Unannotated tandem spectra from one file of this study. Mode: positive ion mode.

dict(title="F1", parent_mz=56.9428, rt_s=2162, peak_list=[(57.052, 3), (56.965, 12), (56.942, 15), (56.050, 14), (55.935, 100)])

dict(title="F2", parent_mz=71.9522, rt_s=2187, peak_list=[(71.952, 100), (57.084, 1), (57.058, 14), (55.957, 6), (55.934, 24), (53.040, 3), (44.050, 9), (43.018, 3), (42.064, 1), (42.034, 11), (40.218, 5), (40.158, 1), (40.083, 1)])

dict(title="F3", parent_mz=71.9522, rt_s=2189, peak_list=[(71.952, 100), (70.063, 2), (57.073, 1), (57.058, 5), (56.806, 2), (56.048, 3), (55.956, 17), (55.935, 36), (42.033, 6), (40.388, 2), (40.138, 1)])

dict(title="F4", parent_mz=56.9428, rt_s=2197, peak_list=[(56.942, 100), (41.025, 4)])

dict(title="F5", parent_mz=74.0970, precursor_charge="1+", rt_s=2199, peak_list=[(74.097, 25), (59.037, 3), (56.934, 10), (54.041, 8), (52.606, 3), (49.988, 8), (46.217, 2), (46.066, 100), (44.051, 32), (42.033, 18)])

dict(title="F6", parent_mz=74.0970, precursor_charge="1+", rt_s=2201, peak_list=[(74.095, 9), (46.066, 100), (44.050, 44), (41.958, 12)])

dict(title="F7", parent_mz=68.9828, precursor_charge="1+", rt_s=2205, peak_list=[(65.964, 20), (55.934, 21), (49.081, 15), (43.041, 24), (42.035, 100), (41.038, 18), (40.198, 10), (40.017, 6)])

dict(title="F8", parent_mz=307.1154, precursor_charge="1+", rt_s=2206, peak_list=[(307.116, 100), (290.085, 7), (289.108, 30), (274.832, 4), (261.179, 19), (260.829, 8), (256.861, 5), (245.085, 29), (233.890, 11), (229.106, 22), (218.912, 5), (217.884, 22), (212.882, 6), (209.838, 16), (202.872, 18), (198.884, 12), (195.062, 16), (177.162, 6), (177.127, 6), (173.130, 18), (171.787, 18), (169.095, 15), (167.868, 13), (166.871, 13), (160.961, 6), (158.974, 21), (149.979, 11), (135.118, 32), (117.024, 11), (116.977, 20), (109.025, 24), (79.055, 7), (73.953, 30)])

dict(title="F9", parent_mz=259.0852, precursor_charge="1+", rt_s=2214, peak_list=[(242.035, 21), (230.130, 13), (230.058, 23), (229.027, 12), (228.888, 7), (226.893, 16), (212.939, 9), (210.880, 13), (197.866, 39), (197.045, 8), (194.870, 28), (184.862, 100), (180.868, 39), (179.870, 26), (173.870, 30), (169.874, 20), (168.867, 14), (164.873, 48), (164.006, 7), (163.017, 7), (156.859, 25), (152.891, 23), (150.891, 13), (144.030, 9), (141.869, 12), (140.873, 23), (138.889, 16), (129.882, 9), (127.859, 8), (120.876, 16), (98.937, 8), (96.936, 22), (89.057, 11), (84.961, 9), (84.936, 8), (51.941, 20)])

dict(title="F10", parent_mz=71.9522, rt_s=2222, peak_list=[(71.952, 100), (57.056, 7), (56.051, 3), (55.980, 1), (55.958, 12), (55.934, 15), (55.054, 8), (53.037, 5), (44.014, 7), (42.033, 6), (40.068, 1)])

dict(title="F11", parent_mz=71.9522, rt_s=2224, peak_list=[(71.952, 100), (70.066, 2), (57.058, 9), (56.049, 16), (55.957, 1), (55.935, 14), (55.055, 9), (43.014, 2), (42.034, 24), (40.037, 1)])

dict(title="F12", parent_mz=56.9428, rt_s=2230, peak_list=[(57.053, 3), (56.965, 6), (56.942, 23), (56.049, 16), (55.935, 100)])

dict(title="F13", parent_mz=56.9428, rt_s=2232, peak_list=[(56.943, 100), (54.937, 3)])

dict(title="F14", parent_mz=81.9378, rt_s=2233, peak_list=[(67.084, 2), (67.042, 100), (54.947, 13), (42.043, 51), (41.040, 57)])

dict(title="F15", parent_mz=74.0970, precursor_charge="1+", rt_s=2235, peak_list=[(74.096, 5), (60.063, 4), (56.935, 40), (49.987, 9), (46.530, 3), (46.065, 100), (44.048, 6), (42.034, 19)])

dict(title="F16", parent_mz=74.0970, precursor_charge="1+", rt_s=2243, peak_list=[(74.096, 9), (57.954, 5), (57.934, 7), (56.935, 34), (55.933, 9), (49.988, 24), (46.065, 100), (44.049, 19), (42.033, 14), (41.958, 6)])

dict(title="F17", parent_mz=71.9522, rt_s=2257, peak_list=[(71.952, 100), (70.065, 6), (57.059, 7), (56.050, 8), (55.957, 7), (55.935, 23), (55.055, 1), (43.018, 9), (42.035, 13)])

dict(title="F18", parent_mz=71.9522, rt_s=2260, peak_list=[(71.952, 100), (70.064, 4), (57.059, 24), (56.050, 5), (55.956, 7), (55.936, 2), (55.054, 13), (42.034, 13), (40.264, 1)])

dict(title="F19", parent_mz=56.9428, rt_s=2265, peak_list=[(56.943, 100), (54.939, 5)])

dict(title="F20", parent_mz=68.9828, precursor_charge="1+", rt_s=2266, peak_list=[(65.964, 7), (50.267, 6), (42.060, 2), (42.034, 100), (41.038, 36), (41.021, 28)])

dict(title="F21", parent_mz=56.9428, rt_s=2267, peak_list=[(57.045, 1), (56.965, 7), (56.942, 23), (56.050, 15), (55.935, 100)])

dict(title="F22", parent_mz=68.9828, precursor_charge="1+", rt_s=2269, peak_list=[(68.980, 79), (65.968, 100), (62.484, 13), (51.095, 73), (42.035, 10)])

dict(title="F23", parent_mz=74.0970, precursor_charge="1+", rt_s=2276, peak_list=[(74.095, 6), (56.935, 55), (49.987, 13), (48.423, 3), (46.286, 2), (46.266, 2), (46.066, 100), (45.057, 14), (44.167, 3), (44.050, 86), (42.034, 29), (41.960, 6)])

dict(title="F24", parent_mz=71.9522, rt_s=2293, peak_list=[(71.952, 100), (57.056, 2), (56.050, 8), (55.956, 3), (55.935, 13), (55.054, 7), (44.047, 1), (44.013, 4), (42.033, 3)])

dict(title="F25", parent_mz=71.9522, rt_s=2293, peak_list=[(71.952, 100), (57.058, 26), (56.048, 1), (55.935, 8), (55.071, 1), (55.055, 8), (53.040, 15), (44.050, 17), (43.953, 9), (42.060, 1), (42.034, 20), (40.024, 3)])

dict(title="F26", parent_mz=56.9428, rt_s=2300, peak_list=[(56.942, 100), (42.034, 3), (41.026, 5)])

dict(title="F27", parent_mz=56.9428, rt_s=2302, peak_list=[(56.942, 100), (54.937, 4), (41.039, 14), (41.026, 2)])

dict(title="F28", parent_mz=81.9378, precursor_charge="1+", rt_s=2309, peak_list=[(55.935, 72), (53.038, 80), (49.945, 98), (42.033, 94), (41.039, 100)])

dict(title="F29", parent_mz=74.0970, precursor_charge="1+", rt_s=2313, peak_list=[(74.096, 18), (58.064, 3), (56.935, 15), (46.066, 100), (44.050, 12)])

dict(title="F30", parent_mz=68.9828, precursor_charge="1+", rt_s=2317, peak_list=[(62.484, 23), (50.988, 70), (42.034, 100)])

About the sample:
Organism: Homo sapiens
Acquired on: 6545 Q-TOF LC/MS
Sample: dose: 05 uL injection
Project: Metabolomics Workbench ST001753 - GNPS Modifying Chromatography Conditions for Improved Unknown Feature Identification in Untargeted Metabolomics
